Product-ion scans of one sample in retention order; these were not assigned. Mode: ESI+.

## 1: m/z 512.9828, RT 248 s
89.060:254 111.044:104 131.071:67 133.085:999 134.090:74 137.059:86 155.069:151 175.094:68 177.112:544 181.086:68 195.120:72 199.095:116 219.121:64 221.137:101 239.148:160 243.121:95 261.128:85 283.173:187 287.146:64 305.155:59 327.201:76 331.172:80 371.222:58 393.204:55 415.248:74 437.229:100 459.273:65 481.259:92

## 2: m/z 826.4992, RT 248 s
89.060:296 133.085:999 175.098:126 177.111:899 221.136:240 239.146:133 265.162:186 283.173:239 287.146:90 327.200:254 331.173:187 344.224:138 371.222:203 375.198:105 388.252:139 393.209:111 415.253:144 419.226:137 432.277:149 437.229:112 459.275:201 463.248:89 476.306:135 520.339:118 817.986:142 818.495:142 820.467:124 826.505:162

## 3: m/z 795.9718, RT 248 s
89.060:229 131.067:84 133.086:999 175.094:122 177.111:690 195.122:130 199.097:138 221.140:251 239.148:226 256.173:86 265.161:117 283.174:295 287.149:142 303.166:109 327.199:255 331.173:168 344.226:96 371.225:270 375.197:204 388.250:120 415.246:93 419.228:154 432.285:89 437.230:105 459.280:95 463.254:171 476.306:111 503.301:75

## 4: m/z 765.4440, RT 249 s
89.061:234 131.069:81 133.086:999 155.071:137 177.111:798 178.117:76 199.098:92 219.120:102 221.137:281 239.146:142 243.122:149 265.163:128 283.173:225 287.146:162 305.159:119 309.189:85 327.198:195 331.175:151 349.183:90 371.226:215 375.199:125 393.210:107 415.252:121 419.222:99 459.273:125 463.250:109 481.265:82 525.292:83

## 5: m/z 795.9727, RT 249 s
89.060:115 131.070:64 133.085:999 134.088:63 175.097:100 177.111:645 195.121:104 219.124:76 221.137:219 239.147:159 243.122:74 265.162:101 283.172:174 287.148:86 309.187:69 327.199:185 331.168:87 371.226:135 375.200:78 388.248:59 393.205:86 415.253:127 419.220:95 432.277:104 459.278:74 463.253:61 476.308:64 520.334:80

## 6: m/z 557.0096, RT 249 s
89.061:196 111.044:54 131.069:98 133.086:999 155.068:99 175.095:77 177.111:569 178.113:58 195.122:129 215.133:79 221.136:125 239.147:143 265.163:55 283.171:191 287.147:63 305.151:51 327.199:133 331.173:66 349.181:66 371.224:137 375.199:53 393.206:105 415.252:112 419.223:54 437.235:114 459.273:66 481.255:119 525.284:86

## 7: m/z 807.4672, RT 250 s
89.060:123 133.086:999 175.096:108 177.111:658 221.136:228 239.147:150 243.121:91 265.163:109 283.172:184 287.147:122 327.200:204 331.173:117 371.225:159 375.198:121 415.252:159 419.224:133 437.232:109 459.281:89 463.249:109 507.277:92 795.974:139 796.476:213 796.974:129 798.449:124 798.951:122 804.486:136 804.986:212 807.465:213

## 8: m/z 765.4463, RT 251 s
89.061:327 131.071:179 133.085:930 177.112:999 195.120:150 199.096:149 219.124:179 221.139:260 225.112:149 239.150:249 243.126:260 265.163:225 283.170:297 287.158:150 300.197:161 303.168:184 305.155:162 319.168:143 327.205:200 371.222:414 373.184:149 415.255:260 419.226:243 438.243:144 459.275:142 463.253:151 481.257:278 525.291:160

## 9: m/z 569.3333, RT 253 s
89.060:225 131.069:71 133.085:999 134.090:75 137.059:55 155.068:60 175.095:94 177.111:489 178.113:46 195.123:87 199.094:80 201.113:48 221.136:138 239.148:175 243.119:69 265.163:61 283.173:161 287.143:66 327.199:168 371.224:69 375.198:67 393.203:49 415.250:98 419.225:45 459.277:68 463.248:45 481.256:52 503.302:65

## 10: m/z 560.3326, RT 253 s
87.046:124 89.061:342 133.085:999 137.064:91 155.070:71 157.085:80 175.096:115 177.112:504 195.123:138 199.093:106 221.137:124 239.148:254 243.121:67 261.132:98 283.173:159 287.149:79 303.169:79 305.158:99 327.199:120 349.182:91 371.224:83 375.197:65 393.204:78 415.251:77 437.236:107 459.279:96 481.261:181 525.288:108

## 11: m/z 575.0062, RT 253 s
87.046:65 89.060:207 131.070:73 133.085:999 137.060:77 155.068:87 175.096:102 177.112:655 195.122:126 221.138:205 239.147:189 261.130:98 283.174:160 287.147:70 303.166:69 327.201:124 331.171:103 349.181:108 371.224:92 375.199:75 393.210:134 415.255:107 419.227:66 437.234:114 459.273:87 481.260:178 525.285:122 569.315:92

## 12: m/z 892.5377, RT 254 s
89.061:158 131.071:65 133.086:999 177.112:747 219.120:68 221.138:457 239.149:146 265.163:170 283.171:160 303.168:91 305.150:83 309.193:161 327.196:91 344.225:101 350.187:76 353.213:124 371.225:200 393.204:87 419.226:131 432.283:80 463.241:69 476.297:96 481.259:90 503.300:74 507.279:74 884.016:149 886.511:74 892.545:152

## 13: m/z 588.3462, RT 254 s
89.060:207 133.086:999 134.089:60 155.070:73 175.097:130 177.113:501 178.115:61 195.122:121 219.123:64 221.138:178 239.146:134 243.120:93 261.129:69 283.177:146 287.148:78 305.157:70 327.199:191 331.173:82 349.180:76 353.217:60 371.223:69 393.205:89 415.251:104 437.232:100 459.277:89 481.259:120 525.290:123 569.316:107

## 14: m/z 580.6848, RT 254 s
89.060:204 90.063:53 113.059:54 131.071:94 133.085:999 134.088:74 137.059:53 151.098:53 155.069:73 161.115:56 175.099:64 177.110:464 178.114:68 195.120:133 199.095:64 221.136:97 239.143:57 283.174:116 287.148:60 327.199:124 371.224:56 415.248:68 419.220:53 437.235:65 459.275:62 463.257:52 481.254:60 578.317:54

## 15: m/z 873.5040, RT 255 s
89.060:197 133.087:999 177.111:799 178.114:107 201.108:88 221.137:540 239.146:125 261.134:78 265.158:154 283.173:176 287.149:115 303.169:84 327.201:232 331.173:126 371.224:235 375.203:111 388.256:92 393.206:178 415.256:129 419.221:95 437.238:143 459.279:169 463.248:99 476.301:76 503.301:95 507.275:84 547.330:88 591.351:84

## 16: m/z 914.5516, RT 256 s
89.058:108 133.085:999 177.111:842 221.136:340 239.148:92 265.163:159 283.172:295 287.146:93 294.179:97 300.200:114 327.201:189 331.173:148 344.226:158 349.174:104 371.222:212 375.196:190 388.254:113 413.197:94 415.250:267 419.232:111 432.290:111 459.284:97 476.306:151 503.302:94 507.281:137 525.273:94 906.552:116 914.555:137

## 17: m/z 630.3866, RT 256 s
89.060:243 131.070:84 133.086:999 134.091:94 155.069:91 175.098:68 177.111:624 195.123:73 199.099:67 221.137:166 239.149:80 243.123:81 283.176:159 327.199:155 349.182:77 371.227:69 375.200:79 393.205:108 415.249:101 419.225:64 437.231:78 459.279:102 463.253:57 481.258:96 503.306:116 525.285:94 547.328:68 569.312:105

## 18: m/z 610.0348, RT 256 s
89.061:390 113.060:104 133.085:999 137.059:137 175.097:105 177.112:791 221.138:185 239.148:208 283.172:161 287.147:107 303.170:174 305.154:73 327.204:135 344.149:77 358.155:84 359.157:744 360.163:174 371.227:111 415.251:98 466.219:81 482.224:123 483.232:234 484.234:102 503.312:74 589.301:125 590.307:81 592.304:89 607.307:123

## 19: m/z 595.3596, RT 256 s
89.060:343 111.044:128 113.058:110 131.068:111 133.086:999 134.092:99 155.066:144 175.096:126 177.112:766 180.100:99 195.122:101 199.095:140 221.136:293 225.108:93 239.147:205 243.123:209 269.147:109 283.170:172 303.167:142 327.201:191 349.185:105 371.223:94 415.244:96 459.280:145 481.253:124 569.312:123 592.299:105 593.321:130

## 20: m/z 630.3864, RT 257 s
89.060:220 131.071:77 133.086:999 134.088:68 155.070:71 175.094:115 177.112:732 178.118:106 195.123:125 219.124:99 221.137:244 239.149:213 265.161:109 283.176:118 305.161:70 309.186:97 327.198:135 371.226:154 375.198:136 393.209:72 415.255:128 437.233:108 459.281:143 481.264:127 525.285:113 547.330:76 569.313:102 613.323:69

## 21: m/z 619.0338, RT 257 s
89.061:196 111.044:81 133.086:999 134.089:113 175.094:162 177.112:595 195.123:152 199.096:75 221.138:230 239.150:198 243.125:70 265.165:73 283.174:195 287.148:70 305.151:93 318.179:78 327.200:149 349.177:122 371.224:123 393.212:81 437.234:132 459.280:133 464.215:66 481.257:132 503.301:110 525.283:176 569.318:81 589.303:83

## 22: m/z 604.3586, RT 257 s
87.046:103 89.060:311 95.051:141 133.085:999 155.070:120 175.093:217 177.112:797 180.103:202 195.121:153 221.137:111 229.156:209 239.147:230 283.173:170 303.169:215 327.198:227 328.204:136 331.170:107 359.156:505 371.230:149 393.202:206 415.261:133 464.215:112 481.253:150 482.225:214 483.241:183 525.287:160 569.307:155 589.295:242

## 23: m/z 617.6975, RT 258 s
87.045:97 89.061:323 111.041:102 131.068:104 133.086:999 155.073:114 177.112:703 178.116:129 195.118:110 199.095:106 221.137:264 239.147:314 243.123:149 265.165:107 283.173:196 287.147:100 303.170:107 305.153:96 327.198:134 331.170:100 371.221:178 393.204:123 415.248:141 419.226:107 437.229:104 481.267:95 503.302:107 589.295:161

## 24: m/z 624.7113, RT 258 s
89.062:167 131.071:191 133.085:999 134.088:98 137.060:121 155.070:99 175.098:201 177.111:816 180.100:145 195.120:102 199.095:88 221.138:160 239.147:268 265.164:100 283.173:273 287.146:101 303.170:163 305.153:93 327.203:177 371.224:266 373.175:90 415.255:177 459.281:119 481.260:95 525.286:144 547.331:97 569.311:127 591.313:94

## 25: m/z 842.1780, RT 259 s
89.062:105 133.086:999 175.096:111 177.111:779 178.117:116 195.123:125 221.138:305 239.145:181 265.162:119 283.172:277 287.146:80 309.188:93 327.200:357 328.200:104 344.226:98 349.183:105 371.224:358 388.253:106 415.255:320 432.277:202 437.235:80 459.276:229 476.303:103 481.258:125 503.307:161 520.332:76 525.284:83 564.357:132

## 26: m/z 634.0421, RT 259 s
87.044:80 89.061:259 113.059:94 133.085:999 155.069:87 177.111:730 178.113:78 195.125:145 201.111:96 221.134:201 229.149:122 239.153:156 245.137:101 261.129:96 265.158:85 283.174:162 305.156:101 327.200:81 331.173:91 371.226:151 415.254:108 437.235:120 459.275:82 508.203:674 509.214:595 510.215:217 525.278:88 613.340:78

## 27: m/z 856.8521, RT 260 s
89.059:107 131.069:82 133.084:999 175.093:122 177.109:576 219.118:111 221.137:325 239.147:225 265.165:91 283.176:307 305.151:94 309.189:108 327.203:203 344.227:134 353.210:119 371.224:440 388.254:89 415.254:320 432.277:100 433.282:72 437.242:87 459.276:209 463.245:81 476.301:113 503.307:129 504.315:83 547.333:98 569.311:76

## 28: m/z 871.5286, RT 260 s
131.069:135 133.084:999 175.095:132 177.111:905 221.138:271 239.147:377 265.164:332 283.174:379 305.150:133 309.188:176 327.199:403 344.230:181 371.225:538 372.228:129 388.253:290 393.209:150 415.251:495 432.284:175 437.231:156 459.278:468 476.308:177 481.262:130 503.306:333 520.329:218 569.316:141 591.363:158 868.502:411 869.511:275

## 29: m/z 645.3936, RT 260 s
87.044:261 89.061:310 133.085:999 134.093:108 175.096:128 177.112:759 178.116:111 180.106:102 195.121:85 199.092:115 221.138:120 229.155:79 243.122:77 245.138:77 261.140:80 283.171:90 303.169:140 327.197:116 331.181:80 349.177:79 353.223:68 360.227:104 371.230:118 415.258:155 437.233:106 459.286:84 481.264:155 547.334:89

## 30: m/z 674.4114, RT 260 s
87.046:61 89.060:202 117.090:70 131.070:87 133.086:999 134.091:59 175.095:100 177.112:528 180.100:122 195.120:81 221.140:171 239.149:149 243.122:65 265.163:100 283.172:174 303.167:152 327.200:143 349.184:60 353.212:75 371.227:94 393.200:108 397.250:79 415.254:81 437.230:84 459.282:63 481.258:97 503.308:88 525.295:110

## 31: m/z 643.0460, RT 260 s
89.062:214 131.069:184 133.086:999 139.079:120 155.065:108 175.094:126 177.111:693 178.118:158 195.127:140 221.137:148 229.151:149 239.148:141 247.141:128 265.163:228 283.171:171 309.193:107 311.076:111 327.197:238 349.180:114 359.156:130 371.222:288 459.278:163 516.232:100 517.234:118 569.321:114 622.293:161 640.308:191 641.310:111

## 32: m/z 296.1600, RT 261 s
81.056:107 84.082:67 96.082:106 110.060:519 120.084:95 123.084:82 124.076:999 125.081:361 126.095:95 130.064:100 132.082:140 136.077:181 162.095:71 164.071:475 165.073:158 166.085:105 180.098:108 201.072:71 211.123:268 212.136:153 225.136:153 254.181:74 264.114:70 270.133:187 271.135:174 283.143:172 285.159:560 286.164:76

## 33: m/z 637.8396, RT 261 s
89.060:169 133.086:518 166.091:122 177.110:371 180.099:183 199.098:120 229.155:999 230.157:168 243.122:145 283.174:133 303.170:248 327.206:133 345.143:418 355.155:185 359.157:200 459.275:136 470.224:189 482.226:181 483.231:142 497.208:235 515.216:248 516.226:133 545.301:133 583.314:194 604.261:128 621.294:380 622.296:171 636.293:142

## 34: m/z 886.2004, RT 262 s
89.063:174 131.070:115 133.087:999 175.097:132 177.111:559 221.141:202 239.150:108 245.135:144 265.162:119 283.173:304 309.192:149 327.195:348 344.227:115 353.217:123 357.193:105 371.228:315 372.229:118 388.246:101 415.254:310 437.231:163 459.277:185 481.260:189 503.301:91 520.329:157 525.289:130 592.323:118 608.379:127 613.333:125

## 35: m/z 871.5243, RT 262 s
89.059:148 131.071:157 133.086:897 177.110:999 221.139:529 239.146:178 265.163:225 283.177:195 287.145:225 289.168:139 303.165:209 309.188:119 327.201:377 328.202:127 349.186:151 371.228:297 375.198:141 393.204:249 415.250:308 416.254:175 439.248:141 448.336:132 476.306:235 481.259:126 503.301:151 548.333:160 868.501:204 869.501:126

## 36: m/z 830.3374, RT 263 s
89.061:58 133.087:213 134.089:70 160.099:35 175.100:40 177.110:230 180.101:970 181.104:135 221.140:63 231.116:46 239.150:46 261.132:36 269.127:44 283.176:78 303.168:999 304.170:139 305.167:51 309.191:41 327.198:62 349.173:40 371.222:50 403.090:127 430.320:51 431.327:42 463.246:44 528.172:232 591.314:47 830.331:41

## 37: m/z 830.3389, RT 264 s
124.074:47 133.087:73 134.091:48 177.110:69 180.101:764 181.107:43 221.141:59 283.111:34 283.172:57 303.167:999 304.172:106 305.168:78 327.193:38 391.094:31 394.223:33 401.215:31 403.097:54 405.178:45 405.215:30 507.276:38 520.206:32 528.174:169 529.177:69 591.314:114 592.318:41

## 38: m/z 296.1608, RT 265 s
96.081:163 110.060:473 124.076:999 125.083:576 126.091:88 136.076:200 148.076:37 164.070:425 165.074:43 166.088:32 179.096:49 180.100:154 181.104:36 211.123:223 212.129:120 225.137:165 226.144:37 269.127:34 270.136:96 271.143:172 272.147:44 282.135:107 283.143:269 284.147:68 285.159:744 286.162:121

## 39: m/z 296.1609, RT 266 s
96.081:170 110.060:389 124.075:999 125.082:456 126.088:86 132.080:33 136.074:269 164.069:411 166.087:35 179.089:32 180.098:130 211.120:235 212.126:80 225.136:167 226.140:37 265.130:42 269.124:70 270.131:100 271.141:125 272.148:34 282.129:51 283.142:186 284.147:49 285.156:559 286.160:122

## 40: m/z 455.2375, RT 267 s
124.074:68 166.085:111 180.102:254 181.106:46 204.097:118 233.116:35 256.130:55 274.140:39 301.148:34 303.174:52 304.179:50 312.123:36 319.159:539 320.161:146 328.082:31 330.137:49 332.116:37 332.144:43 343.164:999 344.167:158 453.259:30

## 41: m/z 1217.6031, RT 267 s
591.313:999 592.319:300 593.321:121

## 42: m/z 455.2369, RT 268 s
116.070:39 124.073:40 166.086:62 180.102:206 204.096:181 256.128:70 257.128:42 274.140:91 302.136:37 303.165:54 319.159:762 320.163:81 343.164:999 344.167:224 345.171:45

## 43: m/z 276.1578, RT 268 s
96.082:49 105.031:107 105.066:45 117.071:79 120.079:45 123.044:999 124.048:138 131.050:96 135.084:50 136.086:56 136.107:53 138.091:946 139.093:76 140.096:47 144.056:68 147.049:48 152.102:133 153.114:50 154.116:69 156.073:44 170.066:75 189.065:44 190.091:55 191.068:53 206.101:47 237.104:49 276.161:200

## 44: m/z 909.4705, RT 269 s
89.061:97 133.086:172 144.080:47 168.059:49 180.101:79 207.094:46 221.139:43 276.121:45 287.146:67 291.184:45 303.170:117 319.155:89 334.139:67 344.159:43 344.236:45 349.188:44 360.142:42 361.145:46 397.275:47 415.258:46 430.351:56 437.229:45 482.228:45 498.248:60 591.314:999 592.314:446 593.328:210 657.337:50

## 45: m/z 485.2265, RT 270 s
135.081:59 136.067:99 147.119:54 166.083:197 167.087:71 173.100:72 180.098:125 181.103:97 188.107:54 191.088:58 194.076:61 209.074:49 212.080:54 237.137:57 245.154:50 267.099:52 282.114:101 289.146:86 293.198:54 300.122:52 314.137:77 324.111:74 342.129:168 343.156:177 360.138:999 361.151:60 362.139:76 364.211:79

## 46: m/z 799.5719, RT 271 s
131.084:42 180.102:57 211.144:41 221.140:34 229.152:39 241.196:34 245.150:39 247.166:45 259.166:36 287.150:31 303.171:56 319.238:30 337.249:128 338.251:40 355.263:695 356.264:162 357.270:30 373.272:999 374.275:310 375.277:32 391.278:38

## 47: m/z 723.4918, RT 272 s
125.083:38 133.094:38 137.074:36 147.114:33 166.083:48 200.042:35 204.092:50 211.163:36 276.155:119 293.132:47 301.153:54 303.165:163 310.208:59 311.101:41 355.256:72 356.266:36 373.264:44 418.200:38 430.332:999 431.333:300 432.149:33 432.335:96 436.205:36 445.201:100 446.325:37 448.339:43 459.189:41 591.309:49

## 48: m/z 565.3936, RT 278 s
105.070:65 137.090:47 149.136:76 157.110:65 163.107:50 166.085:107 175.116:132 180.107:93 195.101:59 221.117:57 222.099:45 225.133:47 236.174:56 249.128:46 265.123:48 272.094:73 301.116:54 304.143:48 312.120:85 343.161:254 390.098:53 407.090:54 416.206:47 466.163:52 563.276:60 563.348:92 563.416:65 565.392:999

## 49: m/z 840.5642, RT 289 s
355.261:146 356.266:38 357.268:30 373.275:74 429.258:131 430.258:39 431.275:999 432.278:301 433.281:50 449.286:221 450.287:46

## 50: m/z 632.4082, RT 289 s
163.074:34 199.151:34 303.166:72 345.139:64 355.260:999 356.265:218 373.267:304 374.273:88 431.281:45 465.255:72 530.153:31 591.325:42 593.321:34

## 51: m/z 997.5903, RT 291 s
464.217:50 465.219:48 589.295:999 590.295:388 591.224:37 591.307:249 592.312:67

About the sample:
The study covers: Homo sapiens, Bacteria
MS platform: Orbitrap Fusion
Preparation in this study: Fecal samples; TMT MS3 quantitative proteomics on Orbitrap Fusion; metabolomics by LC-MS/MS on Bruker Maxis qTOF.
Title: UC Severity Multiomics MSV000082094
